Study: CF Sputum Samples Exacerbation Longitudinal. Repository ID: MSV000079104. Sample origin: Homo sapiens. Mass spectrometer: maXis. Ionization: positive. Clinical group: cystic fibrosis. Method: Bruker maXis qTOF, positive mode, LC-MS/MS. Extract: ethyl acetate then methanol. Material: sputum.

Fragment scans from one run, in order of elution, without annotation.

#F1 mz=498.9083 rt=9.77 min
158.9655	39
173.1206	14
185.0831	11
226.9552	100
255.2875	12
277.1099	11
300.2409	14
368.8739	11
459.2626	10
496.4894	11

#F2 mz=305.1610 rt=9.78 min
91.0526	51
200.9253	25
212.2358	100
212.9861	9
239.0231	22
276.1632	25
303.1584	24
305.1591	71

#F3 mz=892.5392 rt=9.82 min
121.1043	25
226.9533	55
304.0782	24
305.2933	38
734.7837	26
756.5583	100
757.5678	65
808.6136	28
824.5604	25
888.5500	36

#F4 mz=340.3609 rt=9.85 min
135.0061	33
144.1394	37
159.0981	33
163.1603	35
177.1634	9
256.2774	24
315.2206	27
337.7500	41
338.3355	20
340.3624	100

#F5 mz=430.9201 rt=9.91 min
109.1040	18
149.0968	29
158.9646	43
163.1118	18
165.0926	100
177.0920	39
205.1244	37
215.1487	21
219.1425	18
226.9558	29

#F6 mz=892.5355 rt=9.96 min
226.9563	15
538.3037	13
542.9543	13
588.5425	25
589.5579	17
697.4902	20
756.5531	100
757.5601	71
758.5732	18
824.5333	19

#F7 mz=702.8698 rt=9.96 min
184.0754	100
185.0789	10
226.9548	45
294.9451	12
337.2777	29
338.2829	18
339.2927	37
340.2941	18
362.9309	12
559.5046	11

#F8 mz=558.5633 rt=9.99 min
221.9251	41
226.9552	41
240.9173	48
308.9088	50
349.9017	36
413.2703	34
490.4049	42
513.3739	34
520.5097	37
558.5696	100

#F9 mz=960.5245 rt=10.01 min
174.9347	16
756.5558	100
757.5618	31
757.6010	25
758.5504	24
782.6066	16
789.7917	20
820.7584	18
824.5479	25
832.5878	16

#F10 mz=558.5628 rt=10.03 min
146.9788	32
177.0893	33
216.9292	69
230.9298	35
268.9710	42
298.9181	31
303.2243	31
323.1817	36
488.8327	34
558.5671	100

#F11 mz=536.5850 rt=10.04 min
126.0242	7
129.9904	6
158.9626	7
221.9666	8
254.2868	7
265.9635	8
284.2946	7
497.4508	8
533.3330	7
536.5825	100

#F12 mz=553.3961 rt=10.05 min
129.9871	16
158.9702	17
176.1450	16
226.9509	29
313.1820	100
314.1857	36
549.6667	18
550.6365	34
551.6445	72
553.3898	35

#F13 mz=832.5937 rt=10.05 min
184.0745	57
208.0041	52
295.9492	60
366.9042	39
663.6516	42
756.5601	50
766.5767	100
773.5107	51
775.5155	40
832.5859	52

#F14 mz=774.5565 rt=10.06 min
146.9847	14
164.0069	18
184.0756	100
185.0787	48
200.9583	13
226.9549	39
430.9076	15
599.5414	12
733.5214	13
771.5044	14

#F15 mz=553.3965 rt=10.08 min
150.1309	22
226.9561	31
309.1759	23
313.1217	25
313.1858	36
336.9276	23
520.8412	27
550.6357	100
551.3838	21
551.6439	83

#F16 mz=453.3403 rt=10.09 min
135.1171	5
179.1051	5
187.0390	100
188.0436	20
205.0473	15
206.0511	5
207.0678	6
385.1743	10
413.2621	6
453.3350	5

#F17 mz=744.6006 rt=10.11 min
184.0748	100
270.9821	20
336.9274	31
362.9275	20
404.9272	20
469.9324	21
605.5658	21
697.4899	24
735.5891	28
744.5970	64

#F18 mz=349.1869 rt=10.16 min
164.9345	49
184.0813	100
185.1264	20
249.1087	58
264.2752	47
347.2116	33

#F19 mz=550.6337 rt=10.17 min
158.9659	32
226.9729	14
230.9298	15
247.0931	13
307.1600	12
352.9087	16
482.2941	12
484.2278	12
513.3018	13
550.6335	100

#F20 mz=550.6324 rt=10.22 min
184.0665	8
226.9597	9
230.9328	8
298.9113	17
389.8427	10
492.5699	11
520.3009	9
547.4712	10
547.8718	9
550.6328	100

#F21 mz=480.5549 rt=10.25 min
140.9626	8
214.2486	9
232.9302	9
242.2882	14
274.9376	10
277.1066	8
304.8553	10
320.1976	10
354.8780	10
480.5541	100

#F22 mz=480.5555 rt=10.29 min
207.0249	5
228.2703	4
256.2997	4
270.3207	4
327.2264	4
344.2439	5
365.2630	5
389.8073	4
413.1732	4
480.5545	100

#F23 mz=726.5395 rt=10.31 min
119.0867	100
120.0905	13
129.0554	8
339.2886	12
547.4140	7
664.4723	6
681.4807	17
682.4880	7
724.5396	6
726.5453	7

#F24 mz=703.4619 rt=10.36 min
184.0748	84
185.0799	16
226.9528	100
294.9393	22
313.2838	13
337.2732	33
339.2892	23
340.2943	13
362.9314	25
703.4611	90

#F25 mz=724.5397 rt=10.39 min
145.9971	51
164.0113	47
337.2770	100
362.9238	44
540.4803	74
541.4720	53
668.5145	38
679.4697	51
681.4981	40
724.5446	46

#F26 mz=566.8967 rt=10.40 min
123.0813	9
156.1423	10
158.9658	71
205.2020	9
226.9534	100
227.9596	20
228.9531	10
242.2833	10
300.9068	10
345.1602	9

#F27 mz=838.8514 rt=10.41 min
158.9651	35
226.9524	72
226.9879	20
362.9358	40
430.9188	100
498.9094	20
756.5639	27
757.5670	24
776.6164	22
836.5991	21

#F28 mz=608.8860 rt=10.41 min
135.0061	51
174.9453	21
200.9549	100
204.0888	26
226.9586	40
249.1873	24
282.3196	51
302.1578	23
455.8910	24
602.8548	21

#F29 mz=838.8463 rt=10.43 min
146.9799	29
158.9657	34
226.9523	100
362.9319	70
430.9199	95
430.9606	27
498.9281	39
566.8735	27
770.5266	39
774.5356	28

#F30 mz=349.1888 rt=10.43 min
302.2893	16
335.1618	21
336.1718	12
347.1857	15
349.1884	100

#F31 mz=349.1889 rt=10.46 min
153.0566	16
184.0719	19
208.1087	18
213.0181	13
235.0948	22
262.2602	18
349.1860	100

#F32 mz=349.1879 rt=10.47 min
98.1004	14
150.1260	13
160.0812	16
243.1267	15
262.2570	12
347.2561	8
347.3489	15
349.1858	100

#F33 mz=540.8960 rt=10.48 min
129.9871	24
135.0022	38
158.9642	45
163.1095	25
200.9546	100
202.9644	24
336.9329	27
537.6156	42
538.6006	34
539.3571	25

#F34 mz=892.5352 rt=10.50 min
146.9872	12
200.9496	16
226.9591	12
265.9592	21
401.9637	12
697.5477	12
701.5060	16
756.5558	100
757.5587	54
784.7851	12

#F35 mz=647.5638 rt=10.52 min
129.9916	19
226.9571	35
244.8956	19
270.9853	19
340.3629	31
398.8773	22
436.4869	20
461.2181	19
495.4465	19
647.5652	100

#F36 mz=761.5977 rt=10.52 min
184.0755	100
185.0788	11
226.9543	6
270.9821	5
575.4947	4
698.4964	6
699.4932	6
758.5809	6
761.5924	5

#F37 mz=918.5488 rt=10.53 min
146.9823	26
158.9694	44
174.9347	25
200.1221	26
226.9520	100
294.9478	35
757.5815	41
782.5856	65
783.5799	60
784.5923	38

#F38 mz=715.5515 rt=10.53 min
158.9659	25
200.9508	15
226.9510	31
289.1785	16
336.9349	20
378.9178	15
416.9033	15
474.8752	15
647.5682	100
648.5678	39

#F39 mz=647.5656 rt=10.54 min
196.1303	11
198.9582	11
200.9585	15
275.2347	13
323.1602	11
331.9016	11
346.0186	13
364.3014	12
401.9317	11
647.5634	100

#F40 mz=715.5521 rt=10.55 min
226.9545	32
320.9066	23
322.1771	23
362.9336	19
400.9070	22
544.8062	22
647.5607	100
648.5714	34
713.3738	20
713.4216	24

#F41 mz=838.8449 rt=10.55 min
158.0781	22
226.9536	67
269.1440	24
294.9433	49
362.9315	96
430.9161	100
431.9170	33
498.9113	47
566.8996	25
770.5192	45

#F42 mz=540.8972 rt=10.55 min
135.0037	22
139.0433	28
158.9653	35
197.9749	23
200.9561	100
201.9558	23
226.9575	24
265.1819	22
312.8823	28
484.2673	22

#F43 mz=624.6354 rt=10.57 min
150.1333	28
216.9183	31
226.9518	52
254.2995	28
280.9830	31
282.3137	39
311.2946	35
398.8733	28
622.0405	30
624.6371	100

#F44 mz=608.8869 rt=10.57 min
135.0016	14
158.9678	20
198.9582	15
200.9530	100
219.0350	16
226.9548	24
265.9669	31
270.9827	16
336.9310	15
355.1330	19

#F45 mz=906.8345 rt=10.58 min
158.9649	100
216.9207	45
226.9538	59
359.1687	51
362.9264	86
430.9265	83
431.9252	67
498.9052	57
721.8399	46
904.7415	69

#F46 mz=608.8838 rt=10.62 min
137.0650	21
197.9739	20
200.9561	100
227.9514	21
283.3196	32
339.0094	22
378.1936	21
520.5894	21
605.4033	24
607.3588	21

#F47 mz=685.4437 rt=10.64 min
150.1333	40
158.9714	38
216.9545	37
226.9542	35
243.9466	36
265.9635	38
289.1075	36
318.2064	35
437.2232	36
685.4446	100

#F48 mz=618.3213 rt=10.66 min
315.0580	36
333.0715	30
335.0682	32
336.0697	16
389.2692	11
521.2338	100
521.6409	15
522.2343	48
523.2308	58
524.2363	22

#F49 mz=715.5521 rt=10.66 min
197.0818	20
226.9551	28
345.1676	21
398.8858	33
419.3491	25
572.8820	22
647.5650	100
648.5707	69
649.5757	27
650.5877	25

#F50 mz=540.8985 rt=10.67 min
132.9903	18
135.0051	23
158.9701	20
197.9735	18
200.9517	100
252.9114	17
282.3202	25
283.1021	23
494.5433	26
538.6290	22

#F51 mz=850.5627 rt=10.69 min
99.0766	20
158.9650	48
226.9505	99
270.9853	23
551.5020	20
647.5582	21
680.2839	24
780.5908	19
782.5724	100
783.5735	40

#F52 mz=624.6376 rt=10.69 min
146.9799	18
216.9261	21
226.9518	45
267.1235	21
282.0850	20
311.2924	23
340.3591	28
365.3125	19
622.0347	20
624.6373	100

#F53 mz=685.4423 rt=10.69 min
129.9871	35
148.9505	32
158.9689	31
226.9562	43
251.1294	27
322.8991	32
328.9243	36
514.8947	29
619.5298	29
685.4376	100

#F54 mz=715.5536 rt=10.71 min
135.0024	14
226.9519	14
227.9724	9
362.9314	10
398.8723	11
442.9053	9
534.8462	12
647.5640	100
648.5680	38
649.5759	11

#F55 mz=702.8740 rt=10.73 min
125.0053	7
184.0766	33
226.9546	100
294.9455	10
339.3189	8
362.9286	15
364.2612	12
392.8782	8
430.9200	13
624.8306	8

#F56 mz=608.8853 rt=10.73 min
158.9652	24
200.9537	79
201.9591	20
255.2343	62
265.9718	30
268.9449	19
282.3160	46
283.2672	100
284.2697	37
606.9125	19

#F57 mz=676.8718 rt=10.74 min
198.9582	20
200.9558	100
226.9546	34
227.9694	21
270.9832	58
301.2211	21
303.1446	23
336.9315	89
362.9252	21
674.6222	23

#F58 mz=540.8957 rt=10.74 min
135.0065	31
200.9532	100
226.9579	31
282.3182	34
409.2222	33
482.5432	31
490.8237	36
504.3324	32
537.5652	38
537.6293	61

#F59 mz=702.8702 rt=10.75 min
158.9650	19
184.0759	34
226.9540	100
294.9423	23
337.2675	13
339.2911	25
362.9308	36
430.9141	14
633.4916	13
637.4869	36

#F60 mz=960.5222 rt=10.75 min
226.9526	44
265.9699	38
270.9793	37
573.8828	39
756.5540	72
757.5484	100
824.5776	65
825.5481	41
852.7888	40
856.3785	42

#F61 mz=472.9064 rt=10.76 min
133.9952	26
135.0043	42
200.9534	100
201.9620	30
226.9555	52
336.9313	27
376.8943	25
460.8634	24
470.2676	32
471.3373	56

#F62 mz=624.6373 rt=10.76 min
200.9547	60
216.9244	41
226.9536	81
275.1257	35
311.2964	57
340.3582	64
351.9784	43
520.6005	39
622.6436	37
624.6377	100

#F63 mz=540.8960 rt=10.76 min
129.9888	42
135.0043	39
158.9626	24
164.1329	25
200.9528	100
227.9604	29
268.9286	22
269.9936	21
309.8937	20
337.9256	20

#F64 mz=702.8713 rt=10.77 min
135.0015	10
158.9644	13
184.0756	33
226.9532	100
265.2597	10
294.9461	13
337.2807	8
339.2970	15
362.9292	27
430.9254	12

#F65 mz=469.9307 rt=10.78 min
129.9876	100
158.9598	25
197.9825	27
200.9572	18
222.8986	24
265.9680	20
269.1179	19
282.3090	18
307.1600	18
406.1121	18

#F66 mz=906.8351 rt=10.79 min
197.9937	23
216.9252	32
226.9512	79
362.9266	92
430.9190	100
432.9060	26
432.9391	23
498.9078	88
566.8839	37
756.5687	43

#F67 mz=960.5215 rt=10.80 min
226.9555	51
265.9603	66
335.2675	36
469.9310	43
647.5710	36
689.3407	34
695.5308	34
756.5648	100
757.5647	47
758.5657	34

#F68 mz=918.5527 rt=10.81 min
158.9640	27
226.9548	100
227.9595	28
260.2529	17
413.2703	17
469.9267	18
647.5855	18
670.8053	16
782.5794	62
784.5833	33

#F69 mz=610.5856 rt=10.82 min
135.0062	35
150.1284	27
200.9534	100
201.9558	23
255.2326	31
282.3203	32
283.2681	93
284.2677	31
311.2996	27
610.5822	38

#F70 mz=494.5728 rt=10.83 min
129.9893	9
218.9230	8
240.2708	8
242.9467	9
290.0625	8
339.1487	9
490.9648	7
492.3107	14
492.5473	8
494.5688	100

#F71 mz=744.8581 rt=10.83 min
122.0941	21
184.0762	100
200.9554	48
226.9550	36
265.9619	56
266.9739	29
270.9722	33
336.9292	41
338.9307	18
742.5184	20

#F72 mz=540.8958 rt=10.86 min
129.9883	45
135.0042	100
158.9665	54
200.9537	81
226.9598	29
240.2678	36
294.9400	32
322.8777	29
390.2633	31
538.5439	33

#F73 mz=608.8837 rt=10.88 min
197.9741	14
200.9543	100
226.9524	34
268.9449	20
270.9815	29
282.3158	16
283.2649	81
284.3256	15
336.9362	27
379.2626	18

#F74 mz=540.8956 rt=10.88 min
135.0031	59
198.9807	27
199.0003	27
200.9539	100
209.0802	28
226.9503	39
273.1388	27
492.5572	36
526.3515	32
538.3453	28

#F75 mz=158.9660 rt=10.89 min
104.0526	31
115.0517	29
118.0900	32
140.0472	30
145.0773	78
146.0831	100

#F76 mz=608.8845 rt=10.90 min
132.9880	18
134.9992	15
200.9551	100
211.0330	15
226.9572	19
270.9813	35
282.3166	20
283.2680	75
311.2946	21
574.8367	20

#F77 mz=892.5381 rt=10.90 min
226.9527	35
430.9166	29
448.9360	26
544.3557	24
756.5581	100
757.5618	24
759.5687	28
782.5696	28
820.5475	36
836.7488	28

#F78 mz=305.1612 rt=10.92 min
91.0563	37
129.9893	39
161.0951	31
173.1101	38
201.0297	21
212.2345	32
212.2548	25
213.2476	25
303.1827	28
305.1610	100

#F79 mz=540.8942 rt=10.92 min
135.0049	16
137.0627	14
200.9537	100
264.2669	26
269.1277	14
283.3164	12
493.5523	14
494.5211	13
521.5500	12
538.5916	12

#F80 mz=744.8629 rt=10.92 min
158.9678	23
184.0742	100
200.9543	53
226.9550	60
265.9742	28
336.9320	58
472.9472	24
605.5391	41
605.5475	23
606.5651	23

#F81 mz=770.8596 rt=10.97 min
158.9653	24
184.0741	87
184.0988	22
195.0048	21
226.9552	100
294.9429	31
362.9311	97
430.9226	52
756.5662	21
768.5598	25

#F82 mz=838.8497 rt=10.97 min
158.9659	35
226.9525	100
362.9341	68
430.9205	68
498.9057	52
499.9085	21
750.4899	17
756.5649	46
758.2190	18
766.5827	21

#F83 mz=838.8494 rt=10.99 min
184.0773	21
226.9545	77
362.9305	94
430.9211	100
498.9075	23
560.5045	31
566.9151	28
702.8509	22
756.5518	28
757.5178	27

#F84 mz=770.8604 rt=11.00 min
164.0097	14
184.0743	33
226.9527	100
294.9430	30
362.9292	43
430.9167	33
431.9169	16
498.9113	11
500.9236	10
768.5828	13

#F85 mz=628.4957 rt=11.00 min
158.9668	19
211.1024	9
226.9519	13
312.2968	8
383.2029	7
411.2054	7
560.5056	100
561.5126	57
562.5110	9
626.6418	7

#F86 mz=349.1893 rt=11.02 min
144.9314	16
164.9447	15
197.9741	14
219.1381	23
227.1378	13
276.1335	17
316.1895	15
347.2116	21
347.2440	17
349.1912	100

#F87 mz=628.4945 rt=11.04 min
141.1540	12
209.0860	11
216.9278	11
226.9523	29
311.3002	12
495.5750	12
560.5081	100
561.5118	67
562.5021	17
573.6205	12

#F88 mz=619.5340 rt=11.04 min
158.9626	14
200.9585	15
226.9515	16
242.9374	16
302.9818	15
308.9100	14
363.9254	15
366.9195	14
533.4295	15
619.5355	100

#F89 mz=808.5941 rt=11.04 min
158.9651	25
184.0755	48
226.9526	50
336.9332	40
362.9325	28
560.5073	20
749.5203	34
751.5314	21
806.5745	20
808.5849	100

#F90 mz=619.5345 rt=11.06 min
104.1064	12
282.3224	12
297.1453	10
366.9157	13
454.8080	12
468.5127	12
481.2719	11
560.5214	13
616.5405	11
619.5319	100

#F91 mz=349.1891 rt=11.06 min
121.0649	22
125.9996	19
132.0853	18
206.1410	5
207.1223	10
210.1118	23
334.1170	14
335.1655	11
347.1671	18
349.1870	100

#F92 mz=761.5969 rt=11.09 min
146.9824	9
184.0755	100
185.0783	15
186.0782	8
200.9563	7
352.9005	10
354.8930	10
362.9221	8
494.5718	10
758.5706	7

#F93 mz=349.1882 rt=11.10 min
164.9396	11
233.0881	13
269.2975	18
325.0735	13
347.1820	22
349.1863	100

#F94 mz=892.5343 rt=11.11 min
226.9549	100
227.9604	11
228.9541	11
294.9464	20
354.6906	11
494.5760	13
756.5508	36
757.5439	15
821.6538	12
824.5516	12

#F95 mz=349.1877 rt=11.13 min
129.9871	15
143.9555	11
147.0040	18
174.1249	11
181.1003	12
221.1164	9
232.0623	13
318.2064	16
333.1645	15
349.1861	100

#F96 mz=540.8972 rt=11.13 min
135.0028	34
200.9542	100
226.9567	29
249.9198	22
265.2953	23
265.9765	24
270.9761	23
492.5616	28
494.5314	22
498.3878	21

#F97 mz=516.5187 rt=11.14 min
107.9701	61
158.9652	70
161.0168	59
216.9223	69
226.9580	90
241.9210	57
379.1834	55
381.3023	100
403.2855	56
513.8204	60

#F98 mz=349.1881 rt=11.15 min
123.1144	28
141.0972	39
201.0071	36
279.1578	36
291.1210	25
292.1372	30
349.1856	100

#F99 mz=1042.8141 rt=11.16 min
135.0038	42
226.9560	43
270.9690	42
294.9556	61
362.9266	77
444.9516	48
566.9008	100
702.8425	59
702.8790	42
760.8079	44

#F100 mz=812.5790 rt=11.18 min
120.0821	23
129.9825	22
150.1292	100
151.1296	20
184.0733	33
226.9566	20
270.9833	18
472.9084	15
627.5432	16
749.5143	21

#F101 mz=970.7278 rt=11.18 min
226.9559	42
430.9171	24
628.6095	100
629.6139	36
630.6209	30
756.5613	23
952.7322	34
954.7180	23
966.6908	26
967.7116	21

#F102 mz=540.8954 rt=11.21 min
129.9890	37
133.1028	34
135.0035	43
138.0618	32
200.9545	100
223.2077	36
226.9530	30
228.9524	33
283.2997	33
494.5384	66

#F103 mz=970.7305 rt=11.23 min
309.1307	17
362.9251	29
610.6124	14
611.6086	23
628.6115	100
629.6219	32
630.6237	16
646.6432	14
952.7202	25
953.7285	16

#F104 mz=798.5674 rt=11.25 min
121.0889	12
136.1134	100
137.1151	11
184.0766	5

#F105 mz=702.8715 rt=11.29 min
129.9848	7
158.9658	24
184.0787	15
226.9536	100
227.9595	12
294.9454	14
362.9302	34
363.9390	8
430.9199	12
639.5117	8

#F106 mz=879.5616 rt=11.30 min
158.9632	11
217.1079	100
218.1134	14
226.9549	19
270.9821	12
404.9185	13
469.9238	10
540.8962	16
748.5121	9
808.5928	10

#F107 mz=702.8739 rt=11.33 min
107.0868	5
158.9698	9
184.0760	15
226.9547	100
227.9579	9
294.9439	18
339.2854	7
340.2903	6
362.9324	42
363.9362	9

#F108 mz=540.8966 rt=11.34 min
129.9858	35
135.0057	61
193.0846	19
200.9540	100
202.9644	26
226.9536	54
332.8849	22
492.5492	41
522.5158	31
539.3016	20

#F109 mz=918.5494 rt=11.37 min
226.9588	61
227.9504	41
295.2546	42
612.3916	31
634.8749	32
694.8486	35
782.5786	100
783.5859	74
784.5807	47
790.6109	31

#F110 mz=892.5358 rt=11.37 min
226.1760	19
226.9516	44
228.1257	18
265.9668	19
309.1654	23
417.9361	18
420.9082	18
430.9177	20
756.5578	100
757.5652	26

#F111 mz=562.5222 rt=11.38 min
174.9400	23
209.0774	30
226.9527	67
321.2276	26
359.2404	24
453.1712	21
478.3337	25
559.5437	28
560.5737	23
562.5262	100

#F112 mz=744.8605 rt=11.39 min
184.0781	43
200.9546	64
226.9521	51
270.9796	41
336.9316	100
404.9160	44
472.9174	38
605.5562	37
606.5522	41
622.5642	40

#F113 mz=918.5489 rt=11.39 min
136.1160	34
226.9516	62
294.9434	100
346.2704	34
683.8182	50
782.5798	35
783.5734	78
784.5732	51
820.7812	34
850.5759	41

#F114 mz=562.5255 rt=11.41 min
123.9439	22
139.0363	22
177.0495	19
226.9517	66
269.1505	21
357.1532	22
386.1812	22
398.8773	22
503.2469	19
562.5273	100

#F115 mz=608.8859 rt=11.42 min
132.9865	32
135.0056	43
200.9528	100
226.9541	55
241.9210	28
265.9672	32
266.9706	29
270.9749	57
282.3227	46
474.3159	31

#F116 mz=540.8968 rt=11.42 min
132.9857	26
158.9666	26
200.9549	100
226.9522	29
256.2676	22
257.2705	22
284.2906	42
317.1670	21
359.1234	22
522.5292	52

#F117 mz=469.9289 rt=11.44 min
90.9767	30
123.0416	32
129.9892	100
130.0120	39
158.9682	62
197.0791	36
197.9778	63
198.9526	42
226.9579	48
367.8541	31

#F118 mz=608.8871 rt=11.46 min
129.9848	17
158.9691	21
200.9546	100
265.9681	34
268.9453	13
270.9802	31
282.3144	22
385.2861	14
539.5928	14
606.7034	14
